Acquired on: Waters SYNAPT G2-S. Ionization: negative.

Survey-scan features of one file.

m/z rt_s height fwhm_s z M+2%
294.109 411 1.6e3 4 - -
527.042 411 1.4e3 30 - -
415.092 411 1.3e3 7 1 -
213.021 411 1.2e3 11 - -
402.164 411 6.7e2 6 - -
169.122 411 5.5e2 6 - -
264.127 411 4.3e2 17 - -
352.113 411 3.4e2 5 - -
367.184 411 3.4e2 6 - -
394.002 411 3.1e2 10 - -
498.227 411 2.5e2 11 - -
242.138 412 3.9e3 3 - -
273.075 412 2.6e3 8 1 -
385.083 412 1.6e3 6 1 -
551.242 412 1.0e3 5 - -
201.112 412 8.3e2 4 - -
264.124 412 8.2e2 6 - -
181.123 412 5.2e2 3 - -
430.199 412 5.2e2 4 - -
391.172 412 4.9e2 9 - -
366.192 412 4.1e2 10 - -
358.164 412 3.5e2 20 - -
317.031 412 3.4e2 8 - -
249.147 412 2.8e2 9 - -
283.116 413 1.6e3 17 1 -
500.219 413 1.5e3 19 - -
331.173 413 1.1e3 5 - -
367.046 413 8.8e2 16 - -
421.157 413 8.0e2 15 1 -
392.988 413 5.1e2 10 - -
306.918 413 3.1e2 15 - -
236.128 413 2.7e2 8 - -
327.215 414 2.2e3 11 1 -
300.122 414 1.5e3 3 - -
327.105 414 1.2e3 13 - -
367.136 414 1.1e3 10 1 -
287.148 414 6.9e2 3 - -
541.023 414 6.0e2 34 - -
298.052 414 5.4e2 5 - -
314.050 414 4.3e2 13 - -
666.310 414 3.3e2 5 - -
265.107 414 3.0e2 17 - -
267.064 415 4.3e3 3 - -
431.223 415 2.4e3 10 - -
271.153 415 1.5e3 7 - -
281.174 415 5.9e2 5 - -
449.216 415 5.8e2 11 - -
283.153 415 5.5e2 11 - -
977.424 415 3.8e2 24 - -
418.220 415 3.7e2 8 - -
1053.406 415 3.4e2 15 1 -
369.226 415 2.5e2 13 - -
266.138 416 3.2e3 5 1 -
417.209 416 1.1e3 5 - -
229.143 416 1.0e3 6 - -
456.163 416 9.1e2 6 - -
500.721 416 9.0e2 17 - -
419.223 416 6.0e2 4 - -
262.144 416 5.3e2 6 - -
307.116 416 5.2e2 20 - -
351.105 416 4.7e2 20 - -
277.109 416 3.1e2 16 - -
401.173 416 2.8e2 8 - -
313.047 416 2.7e2 7 - -
265.144 416 2.5e2 13 - -
390.189 416 2.5e2 13 - -
319.173 418 3.4e3 5 - -
397.055 418 2.5e3 8 1 -
497.070 418 7.1e2 25 - -
211.132 418 6.2e2 17 - -
369.152 418 5.2e2 6 - -
351.012 418 4.4e2 14 - -
543.039 418 3.3e2 26 - -
383.202 418 3.1e2 24 - -
544.288 419 1.9e3 8 1 -
407.167 419 5.9e2 10 - -
296.183 419 4.7e2 12 - -
393.026 419 4.6e2 12 - -
259.027 419 4.4e2 15 - -
183.138 419 3.7e2 8 - -
267.123 419 3.1e2 10 - -
299.093 420 1.7e3 9 1 -
356.151 420 8.6e2 9 - -
351.213 420 6.7e2 8 - -
367.173 420 6.1e2 10 1 -
130.966 420 4.1e2 34 - -
279.158 421 9.3e2 4 - -
443.224 421 6.7e2 3 - -
249.111 421 4.9e2 23 - -
191.074 421 3.5e2 10 - -
315.047 421 3.3e2 10 - -
260.987 421 2.6e2 17 - -
447.233 421 2.5e2 7 - -
380.987 421 2.5e2 9 - -
157.086 422 2.7e3 11 - -
279.122 422 1.6e3 14 1 -
285.167 422 1.1e3 4 - -
497.231 422 6.1e2 5 - -
276.125 422 4.2e2 11 - -
354.134 422 3.6e2 5 - -
306.916 422 3.5e2 15 - -
375.154 422 2.8e2 7 - -
178.123 423 1.9e3 6 - -
238.143 423 1.8e3 8 1 -
310.200 423 1.0e3 5 - -
241.016 423 1.0e3 9 - -
353.193 423 6.5e2 7 - -
293.136 423 4.9e2 8 - -
256.153 424 1.5e3 3 - -
250.143 424 1.5e3 12 - -
164.071 424 1.1e3 25 - -
227.128 424 5.2e2 10 - -
653.251 424 5.1e2 7 - -
387.160 424 4.8e2 11 - -
393.152 424 4.8e2 7 - -
365.029 424 4.3e2 17 - -
602.219 424 3.8e2 24 - -
541.018 424 3.5e2 6 - -
957.492 425 3.2e3 3 1 -
549.225 425 2.0e3 4 1 -
347.161 425 1.0e3 10 1 -
395.004 425 5.7e2 12 - -
514.069 425 3.7e2 29 - -
147.044 425 3.5e2 25 - -
317.068 425 2.9e2 9 - -
225.073 425 2.7e2 7 - -
400.140 425 2.5e2 5 - -
365.160 426 3.3e3 3 - -
262.106 426 1.4e3 5 - -
309.204 426 4.5e2 13 - -
310.103 426 2.9e2 7 - -
474.082 426 2.5e2 8 - -
376.993 427 1.4e3 9 1 -
268.154 427 8.5e2 8 - -
297.037 427 4.6e2 8 - -
381.025 427 3.3e2 18 - -
360.184 427 2.7e2 10 - -
366.000 427 2.5e2 9 - -
301.080 427 2.5e2 6 - -
270.169 429 3.4e3 5 - -
331.172 429 1.2e3 6 - -
395.133 429 6.7e2 10 - -
327.087 429 5.9e2 8 1 -
267.089 429 4.3e2 11 - -
264.122 430 1.8e3 5 - -
329.230 430 1.8e3 5 - -
411.197 430 1.1e3 6 - -
308.123 430 6.8e2 4 - -
359.181 430 6.5e2 9 - -
345.130 430 2.8e2 11 - -
386.161 430 2.6e2 13 - -
359.166 430 2.6e2 12 - -
361.123 430 2.5e2 7 - -
275.003 431 3.8e3 10 1 15
427.065 431 3.4e3 7 1 10
233.093 431 3.3e3 10 1 -
295.152 431 2.4e3 6 1 -
360.998 431 1.7e3 8 1 -
364.993 431 1.7e3 10 1 -
225.148 431 1.2e3 6 - -
289.018 431 1.2e3 11 - -
351.050 431 9.9e2 8 - -
365.193 431 7.9e2 6 1 -
370.165 431 4.8e2 9 - -
543.035 431 4.6e2 7 - -
257.011 431 4.4e2 11 - -
313.071 431 4.4e2 9 - -
514.064 431 4.3e2 6 1 -
391.172 431 3.7e2 16 - -
263.091 431 3.4e2 6 - -
415.191 431 3.4e2 7 - -
251.145 431 3.1e2 10 - -
291.032 431 2.8e2 8 - -
343.082 431 2.5e2 8 - -
238.142 432 2.0e3 4 - -
425.177 432 1.6e3 4 - -
319.119 432 1.3e3 18 1 -
349.035 432 9.8e2 8 - -
281.044 432 7.2e2 7 - -
268.035 432 6.9e2 8 - -
397.054 432 6.6e2 8 - -
263.127 432 6.4e2 16 - -
361.136 432 4.3e2 11 - -
269.080 432 3.8e2 11 - -
301.076 432 3.6e2 5 - -
279.015 432 3.6e2 10 - -
391.146 432 3.6e2 24 - -
228.007 432 3.2e2 9 - -
337.163 432 2.8e2 21 - -
317.104 432 2.7e2 5 - -
342.134 433 1.9e3 24 1 -
619.304 433 4.4e2 9 1 -
666.309 433 3.7e2 12 - -
525.027 434 4.3e3 57 - -
283.058 434 3.6e3 9 1 -
277.018 434 2.0e3 11 - -
333.188 434 1.8e3 4 - -
328.119 434 1.7e3 8 1 -
582.264 434 6.2e2 7 1 -
296.183 434 4.3e2 10 - -
439.154 434 4.0e2 8 - -
957.435 434 3.4e2 7 - -
445.074 434 2.6e2 9 - -
195.138 435 4.3e3 5 1 -
228.159 435 1.8e3 4 - -
553.094 435 1.6e3 18 1 -
979.471 435 1.0e3 5 - -
231.031 435 1.0e3 12 1 -
377.226 435 4.4e2 7 - -
197.154 435 4.3e2 4 - -
224.046 435 3.2e2 12 - -
379.046 435 3.1e2 6 - -
239.032 435 2.5e2 5 - -
426.179 435 2.5e2 11 - -
240.158 436 1.5e3 5 - -
547.009 436 5.6e2 32 - -
270.047 436 3.5e2 9 - -
306.169 436 3.3e2 10 - -
197.063 436 3.3e2 10 - -
283.116 436 3.1e2 8 - -
253.047 437 8.2e2 10 - -
323.149 437 6.6e2 10 - -
195.045 437 5.9e2 13 - -
367.009 437 5.5e2 8 - -
314.103 437 5.4e2 6 - -
251.094 437 5.3e2 17 - -
527.025 437 3.9e2 29 - -
612.241 437 2.8e2 7 - -
226.143 438 4.8e3 7 - -
413.176 438 2.9e3 5 - -
252.040 438 2.3e3 8 - -
252.158 438 1.9e3 5 - -
513.064 438 1.7e3 54 - -
254.995 438 1.5e3 8 1 -
253.142 438 1.3e3 14 1 -
174.955 438 5.8e2 41 - -
411.973 438 5.4e2 37 - -
273.074 438 5.3e2 8 - -
223.039 438 4.9e2 8 - -
311.184 439 6.6e2 9 - -
287.997 439 5.5e2 7 - -
175.039 439 3.8e2 11 - -
471.078 439 3.1e2 24 - -
251.033 439 3.1e2 9 - -
384.154 439 3.0e2 5 - -
469.161 439 2.5e2 43 - -
173.997 439 2.4e2 21 - -
496.267 441 2.4e3 8 1 -
593.287 441 1.5e3 6 - -
377.030 441 1.3e3 9 - -
393.025 441 1.0e3 7 1 -
365.192 441 8.1e2 10 - -
325.199 441 5.6e2 6 - -
297.074 441 4.8e2 7 - -
362.981 441 2.7e2 7 - -
335.146 441 2.6e2 14 - -
312.124 441 2.5e2 8 - -
413.212 442 9.3e2 7 - -
393.151 442 7.0e2 6 - -
314.049 442 6.9e2 10 1 -
407.166 442 4.3e2 9 - -
297.167 442 3.7e2 9 - -
264.122 443 3.3e3 4 - -
227.127 443 1.4e3 3 - -
533.224 443 7.1e2 8 1 -
353.030 443 7.1e2 9 - -
195.068 443 5.6e2 9 - -
362.975 443 4.6e2 9 - -
322.110 443 3.3e2 11 - -
207.993 443 2.7e2 12 - -
281.137 443 2.5e2 27 - -
573.117 443 2.5e2 17 - -
380.970 444 3.3e3 7 1 8
309.131 444 2.8e3 10 1 -
353.120 444 2.6e3 11 1 -
285.037 444 2.0e3 11 1 -
344.150 444 1.3e3 25 - -
470.179 444 9.3e2 7 1 -
377.192 444 7.1e2 3 - -
507.127 444 5.5e2 4 - -
313.058 444 5.5e2 20 - -
268.035 444 5.4e2 7 - -
383.022 444 3.9e2 10 - -
265.145 444 3.6e2 21 - -
413.032 444 3.4e2 7 - -
481.168 444 3.4e2 6 - -
364.993 445 2.5e3 8 1 -
447.233 445 9.4e2 4 - -
588.202 445 5.0e2 4 - -
301.015 445 3.7e2 6 - -
379.209 445 3.1e2 18 - -
407.003 446 2.6e3 10 1 10
1113.531 446 2.6e3 4 1 24
1067.525 446 2.2e3 4 1 17
381.188 446 5.1e2 12 - -
376.993 446 3.9e2 13 - -
1135.504 446 3.8e2 4 - -
302.142 446 3.7e2 8 - -
295.116 446 3.4e2 17 - -
327.049 446 2.9e2 9 - -
199.006 446 2.6e2 16 - -
395.203 447 9.9e2 10 - -
647.371 447 9.6e2 3 - -
394.193 447 5.0e2 5 - -
591.272 447 3.4e2 4 - -
302.139 447 2.9e2 11 - -
526.031 448 1.1e3 54 - -
207.138 448 4.3e2 11 - -
382.010 448 3.2e2 11 - -
267.028 448 2.5e2 9 - -
284.030 449 2.6e3 11 - -
207.068 449 2.5e3 11 1 9
525.240 449 1.2e3 6 1 -
290.140 449 1.2e3 9 1 -
400.990 449 7.2e2 8 - -
233.116 449 5.9e2 7 - -
371.074 449 4.0e2 7 - -
808.308 449 3.3e2 5 1 -
637.292 449 2.7e2 7 - -
304.064 449 2.6e2 6 - -
320.933 449 2.5e2 18 - -
1037.516 450 9.7e2 7 - -
1083.525 450 5.7e2 6 - -
367.172 450 3.7e2 10 - -
349.036 452 9.4e2 7 1 -
409.182 452 5.1e2 9 - -
368.033 452 3.7e2 7 - -
311.220 453 2.8e3 6 - -
183.102 453 1.2e3 16 1 -
350.167 453 6.2e2 19 - -
353.103 453 5.7e2 8 - -
403.173 453 4.8e2 6 - -
514.067 453 4.4e2 41 - -
624.315 453 4.1e2 6 1 -
175.024 453 4.0e2 13 - -
400.993 453 3.5e2 4 - -
403.186 453 2.8e2 6 - -
431.163 453 2.5e2 10 - -
197.153 453 2.4e2 6 - -
329.104 454 1.7e3 8 1 -
193.088 454 9.9e2 18 - -
270.050 454 7.2e2 6 - -
277.107 454 6.7e2 9 - -
313.061 454 4.0e2 10 - -
352.181 454 3.9e2 9 - -
400.082 455 6.0e2 9 - -
349.198 455 2.9e2 11 - -
349.162 456 2.3e3 22 - -
309.099 456 1.0e3 15 - -
358.129 456 6.1e2 9 - -
314.105 456 2.4e2 8 - -
313.109 457 6.3e2 10 - -
309.169 458 7.6e2 7 - -
359.059 458 7.4e2 8 - -
361.162 458 6.1e2 23 - -
309.204 459 7.3e2 8 - -
243.195 459 5.9e2 6 - -
777.357 459 5.0e2 11 - -
500.209 459 2.4e2 10 - -
499.212 460 1.3e3 49 - -
615.347 460 9.4e2 5 - -
275.094 460 9.4e2 13 1 -
365.193 460 9.1e2 7 - -
381.276 460 3.3e2 6 - -
247.060 460 2.5e2 8 - -
343.046 461 2.6e2 10 - -
262.997 461 2.5e2 9 - -
535.049 463 2.7e2 15 - -
351.051 464 2.4e3 8 1 -
955.449 464 2.9e2 17 - -
263.163 465 1.8e3 3 - -
265.146 465 5.6e2 4 - -
376.994 465 3.1e2 10 - -
474.080 465 2.8e2 34 - -
301.155 466 9.2e2 4 - -
542.024 466 3.0e2 19 - -
293.176 466 2.7e2 6 - -
279.194 466 2.6e2 5 - -
186.928 466 2.6e2 7 - -
313.236 467 4.6e3 3 - -
351.178 467 2.2e3 10 - -
359.204 467 1.5e3 3 - -
499.713 467 7.2e2 54 - -
253.106 467 3.8e2 12 - -
417.187 467 3.6e2 6 - -
778.364 467 3.0e2 14 - -
975.403 467 2.5e2 24 - -
293.137 468 2.8e3 12 1 -
954.427 468 1.5e3 44 - -
793.389 468 1.5e3 6 - -
199.996 468 8.6e2 27 - -
791.377 468 7.4e2 4 1 -
273.027 468 4.7e2 7 - -
323.021 469 7.2e2 8 - -
809.383 470 4.7e2 31 - -
953.423 471 2.2e3 74 - -
379.009 471 1.1e3 12 - -
372.180 471 3.7e2 14 - -
529.057 471 3.6e2 12 - -
236.094 471 3.3e2 16 - -
